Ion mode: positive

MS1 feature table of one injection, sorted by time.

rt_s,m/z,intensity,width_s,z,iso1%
284,583.253,6.5e3,2,1,37
285,167.548,3.7e3,127,-,-
286,236.999,3.6e3,59,-,-
286,165.045,3.9e3,127,-,-
286,156.040,5.4e3,271,-,-
287,257.979,5.3e3,6,-,-
287,359.290,8.5e3,2,1,21
287,247.891,3.3e3,4,-,-
289,230.147,4.8e3,3,2,40
289,515.228,3.4e3,3,-,-
290,426.321,2.4e4,3,1,24
290,235.633,2.4e4,3,2,27
290,337.251,2.3e4,3,1,24
290,355.603,2.2e4,2,-,-
290,233.130,2.1e4,3,2,26
290,839.559,2.1e4,2,-,-
290,428.267,1.6e4,2,2,55
290,516.251,1.5e4,2,1,21
290,226.628,1.4e4,3,2,26
290,285.079,1.3e4,2,-,-
290,855.526,1.2e4,2,1,46
290,465.250,1.2e4,3,1,21
290,472.291,1.0e4,3,1,35
290,577.200,9.6e3,3,1,39
290,477.271,7.0e3,3,1,41
290,319.241,6.8e3,3,1,28
290,253.642,6.5e3,3,-,-
290,490.300,6.2e3,3,1,36
290,215.120,6.2e3,2,2,27
290,561.224,5.2e3,3,1,41
290,330.666,4.8e3,3,2,45
290,510.234,4.8e3,3,-,-
290,230.144,4.8e3,4,2,40
290,506.240,4.5e3,3,-,-
290,454.352,4.5e3,2,-,-
290,287.076,4.2e3,3,-,-
290,470.252,4.1e3,3,-,-
290,780.551,4.0e3,2,1,54
290,286.615,3.7e3,3,-,-
290,213.163,3.7e3,2,-,-
290,419.262,3.6e3,2,-,-
290,521.243,3.4e3,3,-,-
290,353.157,3.4e3,3,-,-
290,289.104,3.3e3,3,-,-
290,532.222,3.1e3,3,-,-
290,247.167,3.1e3,3,-,-
290,503.233,3.0e3,3,-,-
290,391.283,6.2e3,3,-,-
290,426.186,4.4e3,3,1,38
290,218.638,4.3e3,3,-,-
290,444.195,4.0e3,3,1,45
290,594.193,3.6e3,2,-,-
290,418.256,3.2e3,3,-,-
290,633.254,2.4e4,3,1,31
290,115.052,3.1e3,3,-,-
291,365.277,5.5e3,3,-,-
292,309.130,7.7e3,3,1,19
292,255.157,5.1e3,3,-,-
294,350.140,3.8e3,3,-,-
294,414.299,1.2e4,3,1,24
294,171.137,3.7e3,3,-,-
294,171.140,3.9e3,4,-,-
295,282.907,4.3e3,3,-,-
295,256.263,3.2e3,3,-,-
295,257.979,4.8e3,4,-,-
296,90.526,5.3e3,4,-,-
296,208.943,6.5e3,174,-,-
297,318.300,5.5e3,3,-,-
297,282.903,4.4e3,4,-,-
299,616.178,4.4e3,4,1,35
299,257.975,5.1e3,8,-,-
299,141.983,6.9e3,4,-,-
299,358.228,4.2e3,3,-,-
300,385.305,1.0e4,3,1,22
300,288.291,9.9e3,3,1,21
300,247.891,3.6e3,11,-,-
301,362.889,2.5e4,3,-,-
301,88.954,1.9e4,2,-,-
301,318.879,1.1e4,1,-,-
301,100.113,4.7e3,1,-,-
301,77.039,3.2e3,1,-,-
301,151.035,6.6e3,124,1,15
301,414.298,4.7e3,3,1,29
301,176.553,3.4e3,127,-,-
301,126.102,3.2e3,59,-,-
301,272.933,1.2e4,95,-,-
301,256.954,4.6e3,194,-,-
301,129.979,3.7e3,63,-,-
302,168.023,3.2e3,66,-,-
303,254.246,6.2e3,3,-,-
303,272.257,1.1e4,3,1,16
303,215.092,4.7e3,15,-,-
304,260.238,3.8e3,3,-,-
305,219.896,5.9e3,64,-,-
305,216.950,3.2e3,78,-,-
306,286.144,7.9e3,3,1,18
306,297.875,3.0e3,119,-,-
306,128.951,1.9e4,353,-,-
307,443.233,1.1e4,3,1,29
307,491.230,7.8e3,2,1,27
307,318.106,6.6e3,3,1,16
307,82.014,4.4e3,22,-,-
307,537.204,3.6e3,2,-,-
307,535.205,3.5e3,2,-,-
307,215.158,1.5e4,3,-,-
307,244.261,5.3e3,2,-,-
308,126.989,5.0e3,130,-,-
308,218.151,4.9e3,87,-,-
310,254.246,1.0e4,2,1,17
310,327.008,4.3e3,4,-,-
310,329.004,3.8e3,4,-,-
310,251.000,3.4e3,4,-,-
310,348.989,7.2e3,4,-,-
310,348.214,4.9e3,3,-,-
311,350.987,6.9e3,4,1,12
311,214.252,1.4e4,3,1,15
312,217.104,3.1e3,2,-,-
312,272.936,1.0e4,5,-,-
312,282.903,4.6e3,51,-,-
313,256.299,6.9e3,3,1,20
313,260.925,4.8e3,94,-,-
313,247.891,3.5e3,6,-,-
313,288.291,3.1e3,3,-,-
313,245.914,3.1e3,4,-,-
314,255.945,1.9e4,41,-,-
315,228.267,5.0e3,3,-,-
317,238.216,5.7e3,3,-,-
317,171.992,5.7e3,325,-,-
317,247.894,3.6e3,4,-,-
317,96.960,3.2e3,134,-,-
319,219.899,5.4e3,2,-,-
319,168.023,3.3e3,5,-,-
320,174.127,4.5e3,3,-,-
320,176.971,4.3e3,127,-,-
321,209.190,6.2e3,5,1,21
321,298.273,5.5e3,3,1,25
321,311.153,3.1e3,5,-,-
321,397.178,2.0e4,2,1,21
321,413.153,5.8e3,3,1,21
322,398.180,4.3e3,3,-,-
322,168.026,3.4e3,4,-,-
322,324.236,5.6e3,3,-,-
323,260.922,4.2e3,3,-,-
324,255.942,1.8e4,4,-,-
325,453.168,8.6e3,6,1,22
325,217.104,3.3e3,7,-,-
325,514.314,5.2e3,2,1,36
325,461.271,3.4e3,2,-,-
325,415.210,7.9e3,3,1,23
327,362.173,6.5e3,3,1,20
327,169.976,4.4e3,126,-,-
327,238.109,7.3e3,3,2,19
328,268.261,6.1e3,3,1,20
328,217.104,3.5e3,3,-,-
328,247.891,3.4e3,3,-,-
329,129.979,3.9e3,48,-,-
329,337.234,5.6e3,5,-,-
330,293.209,1.6e4,5,1,16
330,395.325,6.7e3,3,1,27
330,226.145,4.0e3,3,-,-
331,88.953,1.5e4,2,-,-
331,280.100,9.1e3,2,-,-
331,345.882,6.6e3,2,-,-
331,77.039,3.1e3,2,-,-
331,81.521,2.4e4,170,-,-
331,158.960,1.3e4,128,-,-
331,311.146,3.6e3,3,1,27
331,73.531,3.6e3,127,-,-
331,539.209,1.7e4,3,1,21
332,477.253,5.1e3,3,-,-
332,339.267,3.7e3,3,-,-
332,431.246,3.5e3,3,-,-
333,472.274,4.8e3,3,1,35
333,247.891,3.6e3,12,-,-
333,236.640,3.4e3,3,2,38
334,258.278,6.3e3,3,1,17
334,82.015,4.4e3,39,-,-
334,288.200,3.6e3,4,-,-
334,168.023,3.3e3,45,-,-
334,185.114,5.3e3,82,-,-
335,257.975,4.2e3,27,1,24
335,288.197,3.6e3,3,-,-
336,82.015,4.2e3,16,-,-
337,455.382,1.6e4,3,1,25
337,175.132,7.4e3,3,-,-
337,382.317,6.4e3,3,1,21
337,355.286,1.8e4,3,1,12
337,375.213,3.4e3,3,-,-
338,468.308,2.6e4,3,1,21
338,104.106,4.6e3,5,-,-
338,437.188,3.9e3,4,-,-
338,321.130,7.0e3,3,1,19
339,357.278,1.2e4,3,1,25
339,437.194,4.1e3,4,-,-
339,263.201,2.5e4,3,1,16
339,260.925,4.1e3,45,-,-
340,518.321,4.8e3,3,1,22
341,217.104,3.2e3,2,-,-
341,198.939,7.0e3,28,-,-
341,384.296,3.8e3,3,1,26
341,494.322,5.8e3,3,1,28
341,389.247,3.5e3,4,1,21
342,350.255,7.8e3,5,-,-
342,446.311,3.2e3,3,-,-
344,233.077,3.9e3,84,-,-
344,217.104,3.5e3,2,-,-
345,322.271,6.6e3,3,-,-
345,252.269,6.0e3,3,-,-
345,149.059,5.6e3,3,-,-
345,247.891,3.4e3,2,-,-
345,284.292,8.8e3,3,1,15
345,264.268,5.4e3,3,-,-
346,478.290,6.4e3,7,1,28
346,247.894,3.3e3,2,-,-
346,502.292,1.4e4,7,1,27
346,393.260,3.5e3,4,1,22
346,217.104,3.5e3,1,-,-
347,452.277,2.2e4,3,1,20
347,359.237,3.4e3,17,-,-
347,354.286,4.0e3,3,-,-
348,337.104,7.2e3,23,-,-
348,325.197,3.2e3,3,-,-
348,516.306,6.3e3,3,1,24
348,416.338,4.8e3,3,-,-
348,266.638,1.7e4,3,2,28
348,104.106,1.5e4,3,1,5
348,578.276,4.8e3,3,1,34
348,337.272,3.1e3,7,-,-
349,374.317,1.7e4,3,1,25
349,396.299,4.1e3,3,1,29
349,242.282,1.1e4,3,1,17
349,236.999,3.2e3,22,-,-
350,219.896,5.1e3,29,-,-
350,255.193,2.1e4,3,1,12
350,247.891,3.4e3,4,-,-
350,229.139,3.1e3,2,-,-
350,398.316,5.2e3,3,1,30
351,277.236,5.9e3,3,1,13
351,372.309,2.0e4,3,1,19
351,258.278,1.8e4,3,1,18
352,321.262,1.6e4,3,1,18
352,304.300,1.1e4,3,1,21
352,217.101,3.8e3,6,-,-
352,325.197,3.5e3,3,-,-
352,247.894,3.1e3,3,-,-
352,511.157,2.0e4,3,1,23
352,527.132,1.3e4,3,1,25
353,282.907,4.1e3,2,-,-
353,478.291,1.1e4,3,1,27
353,337.272,4.8e3,3,-,-
353,279.233,4.3e3,3,-,-
353,437.190,4.3e3,35,1,24
353,256.299,5.4e3,3,1,17
354,215.092,4.9e3,200,-,-
354,284.295,1.8e4,3,1,20
354,229.142,3.1e3,3,-,-
354,502.292,2.6e4,3,1,24
354,361.270,7.0e3,3,1,26
354,270.622,3.3e3,3,2,30
354,330.301,3.1e3,3,-,-
354,497.197,3.1e3,3,1,23
355,279.647,1.1e4,3,1,7
355,61.007,7.2e3,164,-,-
355,391.244,4.4e3,4,1,31
355,542.322,4.2e3,3,1,31
356,544.337,1.5e4,3,1,27
356,291.646,4.5e3,3,2,40
356,217.104,4.3e3,5,-,-
356,229.139,3.3e3,5,-,-
357,255.942,1.6e4,4,-,-
357,236.999,3.1e3,5,-,-
358,260.638,5.5e3,3,-,-
358,247.891,3.6e3,5,-,-
358,526.292,9.0e3,3,1,28
359,603.289,4.0e3,3,-,-
359,217.101,3.7e3,3,-,-
359,568.337,1.2e4,3,1,28
359,303.647,3.5e3,3,2,33
360,473.198,1.3e4,3,1,21
360,313.234,3.0e3,9,-,-
360,516.240,1.3e4,3,1,22
360,500.272,1.2e4,3,1,21
360,258.623,1.1e4,3,2,27
360,479.185,6.6e3,3,-,-
360,524.272,6.5e3,2,1,23
360,337.273,6.5e3,3,1,23
360,540.239,5.9e3,3,-,-
360,460.277,5.8e3,3,-,-
360,497.196,5.7e3,2,1,20
360,455.185,3.9e3,3,-,-
360,270.622,6.5e3,4,2,32
361,298.044,2.6e4,1,-,-
361,188.919,1.2e4,1,-,-
361,192.940,4.7e3,1,-,-
361,77.038,3.0e3,2,-,-
361,398.325,1.4e4,4,1,22
361,558.289,5.0e3,3,1,26
361,291.646,2.1e4,3,2,31
361,321.623,1.5e4,3,2,32
361,566.321,9.6e3,3,1,30
361,621.281,8.2e3,3,1,26
361,628.293,4.8e3,3,1,30
361,539.312,4.6e3,2,2,61
361,330.118,4.3e3,4,2,66
361,483.245,3.1e3,3,-,-
362,459.355,8.5e3,3,-,-
362,313.634,5.2e3,3,2,43
362,588.314,4.6e3,2,1,36
362,272.159,4.5e3,3,1,25
362,391.244,3.1e3,4,1,25
362,457.400,2.0e4,3,1,25
362,327.079,4.6e3,4,1,26
363,314.305,4.8e3,3,1,24
363,436.282,7.6e3,4,-,-
364,149.081,3.4e3,31,-,-
364,273.955,3.5e3,12,-,-
364,229.142,3.4e3,8,-,-
364,289.153,4.5e3,3,1,11
364,217.104,4.0e3,3,-,-
365,472.340,7.3e3,3,1,30
365,229.139,3.6e3,28,-,-
365,257.975,3.4e3,8,1,24
366,198.940,6.5e3,14,-,-
366,303.231,3.6e3,3,1,24
366,272.933,9.0e3,14,-,-
366,261.110,3.8e3,14,-,-
366,466.293,3.4e3,3,1,25
367,424.279,7.0e3,2,-,-
367,129.978,3.3e3,16,-,-
367,255.945,1.6e4,18,-,-
367,282.903,4.6e3,24,-,-
368,235.169,1.5e4,3,-,-
368,330.335,9.0e3,3,1,24
368,508.341,9.2e3,3,-,-
368,475.410,4.8e3,4,1,36
368,448.340,1.7e4,3,1,24
368,528.306,4.5e3,3,1,25
369,246.623,7.1e3,3,-,-
369,476.270,5.9e3,2,1,24
369,492.239,4.5e3,3,-,-
370,570.353,5.0e3,3,1,29
370,376.331,6.0e3,3,1,27
370,301.633,4.5e3,3,2,42
370,496.567,2.3e4,2,-,-
370,309.623,1.2e4,3,2,27
370,276.650,5.6e3,3,2,25
370,515.312,4.2e3,2,2,61
370,564.312,4.1e3,3,-,-
370,336.221,4.0e3,3,-,-
370,268.660,4.0e3,3,-,-
371,597.282,8.0e3,3,-,-
371,478.326,5.2e3,2,1,23
371,534.292,3.6e3,3,1,27
371,279.233,1.4e4,4,-,-
371,268.301,5.3e3,3,-,-
371,457.278,3.7e3,2,-,-
372,286.310,1.0e4,3,1,20
372,268.298,5.2e3,4,-,-
372,125.086,3.4e3,12,-,-
372,340.320,6.1e3,5,1,26
372,82.014,3.7e3,13,-,-
373,339.288,1.5e4,4,-,-
373,502.288,4.3e3,4,1,24
373,359.173,3.2e3,2,-,-
373,259.631,4.7e3,4,2,28
374,370.354,1.2e4,79,-,-
374,184.002,1.0e4,6,-,-
375,504.307,7.5e3,3,1,27
375,257.979,3.1e3,3,-,-
375,301.075,3.9e3,49,1,17
375,257.975,3.1e3,4,-,-
375,796.539,1.5e4,3,1,38
375,229.142,3.1e3,3,-,-
376,303.231,8.0e3,4,1,22
376,292.654,7.0e3,3,2,35
376,217.104,3.9e3,2,-,-
376,611.250,3.2e3,3,-,-
376,757.469,1.1e4,3,-,-
376,600.348,3.5e3,3,1,26
376,270.212,9.8e3,2,-,-
376,297.260,3.6e3,2,-,-
377,336.309,9.6e3,3,-,-
377,288.600,7.4e3,3,-,-
377,151.096,6.9e3,2,-,-
377,568.337,6.3e3,2,1,28
377,329.209,6.0e3,3,-,-
377,560.224,5.4e3,3,-,-
377,622.195,4.4e3,2,1,34
377,530.323,4.3e3,3,1,28
377,274.602,3.6e3,2,-,-
377,538.243,1.9e4,2,1,28
377,473.265,1.7e4,3,2,43
377,255.628,1.5e4,3,2,23
377,454.678,1.5e4,2,-,-
377,490.222,1.1e4,3,-,-
377,358.262,8.5e3,3,-,-
377,282.277,8.3e3,3,-,-
377,555.234,7.7e3,2,1,19
377,510.214,7.4e3,3,1,31
377,259.147,6.0e3,3,-,-
